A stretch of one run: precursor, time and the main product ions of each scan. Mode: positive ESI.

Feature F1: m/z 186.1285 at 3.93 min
75.025 2
83.085 2
85.049 2
93.039 7
99.063 3
107.056 4
117.073 4
123.078 3
127.093 2
139.112 3
145.103 12
163.115 100
164.122 7
169.121 2
180.119 3
181.125 27
182.123 3
186.131 60

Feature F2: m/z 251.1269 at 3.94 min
152.032 9
167.004 21
228.052 7
230.011 12
235.148 12
246.059 15
251.126 100

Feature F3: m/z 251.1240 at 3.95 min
101.067 24
123.042 26
125.027 23
139.077 23
195.112 19
207.157 17
212.099 18
223.001 24
235.159 18
251.128 100

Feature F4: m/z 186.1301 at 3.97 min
97.002 2
98.973 3
101.041 3
103.059 3
117.933 3
127.093 6
145.107 5
159.009 2
163.114 100
164.119 11
181.125 24
182.124 6
186.132 70

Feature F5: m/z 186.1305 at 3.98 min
89.038 4
97.995 4
119.974 3
125.084 4
127.096 3
143.067 4
143.111 5
145.102 4
147.100 4
149.089 3
157.078 4
161.096 3
163.115 100
164.122 6
165.115 5
181.126 44
182.122 5
186.132 84

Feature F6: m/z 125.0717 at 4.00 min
84.958 100
107.091 56

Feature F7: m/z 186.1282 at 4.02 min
89.062 5
97.046 4
109.104 5
120.048 5
125.096 4
127.093 16
128.100 4
145.107 23
146.105 5
162.960 2
163.115 73
169.081 5
169.102 4
177.021 4
181.127 30
182.123 7
186.130 100

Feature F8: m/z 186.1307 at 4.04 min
95.018 6
99.058 4
113.061 5
119.974 4
123.110 4
126.034 4
126.970 4
127.094 15
145.104 8
146.109 9
153.053 5
163.114 100
164.117 3
181.125 36
186.132 59

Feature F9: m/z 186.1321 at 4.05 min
75.028 5
80.022 3
95.015 4
107.053 11
114.968 3
121.073 6
125.091 3
127.093 14
145.106 14
146.109 3
163.005 2
163.113 96
164.118 5
167.108 3
181.124 45
182.132 6
183.178 2
186.130 100

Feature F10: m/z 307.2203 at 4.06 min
121.101 99
161.018 65
171.077 87
172.022 45
189.150 64
192.088 51
195.876 20
223.127 61
247.021 73
261.110 61
263.136 100
265.072 44
283.023 57
289.180 63
289.269 85
289.309 31
290.213 52
292.112 88

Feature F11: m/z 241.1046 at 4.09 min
125.062 91
172.999 91
175.077 86
180.088 25
201.073 89
223.155 100
226.159 47

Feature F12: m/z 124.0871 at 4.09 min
106.030 20
116.972 23
124.084 100

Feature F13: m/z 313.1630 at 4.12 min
85.102 31
125.100 13
203.143 13
205.153 9
212.196 14
218.045 10
277.250 7
285.063 8
291.051 13
293.204 16
311.221 12
311.257 13
313.161 100

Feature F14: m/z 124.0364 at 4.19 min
123.060 13
124.037 100
124.088 99

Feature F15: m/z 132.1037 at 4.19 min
86.098 32
105.066 11
122.017 22
132.102 100

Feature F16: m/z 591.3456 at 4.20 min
137.061 12
192.101 9
197.075 9
205.095 13
234.151 9
257.121 9
278.189 100
279.196 14
283.150 9
335.210 11
349.195 8
361.158 10
377.173 9
399.266 9
426.254 11
517.018 13
537.335 14
577.140 8

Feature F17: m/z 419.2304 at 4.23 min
173.064 23
182.054 23
189.109 94
209.082 22
213.109 100
227.126 63
231.109 24
232.115 23
245.144 77
259.148 22
282.146 37
313.200 23
323.173 22
367.234 22
382.227 35
383.226 22
401.209 57
402.220 78

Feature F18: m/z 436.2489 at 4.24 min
175.097 16
188.960 16
189.107 20
214.116 27
217.034 16
221.076 16
226.084 20
227.129 25
231.123 30
237.157 19
245.138 29
246.145 23
293.105 22
322.283 18
329.060 22
383.212 31
401.218 100
402.245 19

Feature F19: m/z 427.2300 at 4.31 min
109.072 10
116.080 11
149.061 11
155.106 11
211.137 11
239.124 14
282.141 14
294.095 11
305.131 14
311.154 18
314.213 13
339.225 14
363.126 13
385.155 10
411.256 11
425.209 61
425.259 10
427.233 100

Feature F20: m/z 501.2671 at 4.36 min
203.036 15
206.089 15
237.155 14
273.103 15
315.128 17
318.160 12
370.138 11
385.167 20
427.279 10
439.054 15
454.012 24
455.990 14
464.307 10
466.286 27
468.282 15
484.190 10
499.262 11
501.269 100

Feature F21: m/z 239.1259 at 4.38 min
103.034 3
105.033 7
127.074 8
239.124 100

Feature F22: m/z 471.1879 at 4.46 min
155.104 9
165.017 11
168.069 13
183.109 16
189.127 12
227.058 21
259.042 10
263.076 9
283.097 13
319.116 18
399.131 9
433.289 14
435.268 10
453.205 17
455.242 11
469.257 17
469.295 11
471.191 100

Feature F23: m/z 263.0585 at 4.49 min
149.022 12
191.059 11
200.149 4
222.127 12
229.111 12
247.139 12
263.058 100

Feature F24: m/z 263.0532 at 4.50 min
115.079 20
125.032 26
157.081 31
181.102 23
192.999 28
223.059 40
241.025 22
242.902 19
253.294 5
263.053 100

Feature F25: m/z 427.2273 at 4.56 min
111.117 11
172.031 8
173.077 6
193.081 7
218.147 7
219.093 8
237.109 9
269.176 7
321.068 6
333.274 8
369.222 13
375.218 6
391.018 6
393.262 5
405.236 7
409.225 7
425.203 12
427.231 100

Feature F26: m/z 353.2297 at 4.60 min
85.093 54
93.065 77
111.081 83
172.071 73
184.108 69
242.094 45
247.129 68
250.066 94
272.247 29
297.184 63
307.219 37
318.139 51
323.866 58
328.966 63
332.218 50
333.202 86
351.177 36
351.212 100

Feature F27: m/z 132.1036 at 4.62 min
90.904 11
96.051 12
114.960 14
132.104 100

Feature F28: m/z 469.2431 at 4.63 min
123.045 23
135.083 15
183.102 12
193.092 15
201.106 15
225.157 12
237.072 12
245.146 24
301.077 23
321.873 21
359.136 17
385.205 16
406.227 14
421.070 17
453.272 13
467.213 16
467.243 14
469.238 100

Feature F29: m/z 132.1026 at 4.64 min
86.095 88
88.018 100

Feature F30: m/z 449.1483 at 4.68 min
91.050 11
141.161 11
163.020 22
203.125 18
210.950 10
213.027 11
227.126 17
245.141 12
259.160 22
326.812 9
337.025 24
393.083 100
394.089 11
402.237 9
429.235 9
429.263 10
447.195 10
447.231 9

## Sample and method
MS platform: maXis
Run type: blank
Title: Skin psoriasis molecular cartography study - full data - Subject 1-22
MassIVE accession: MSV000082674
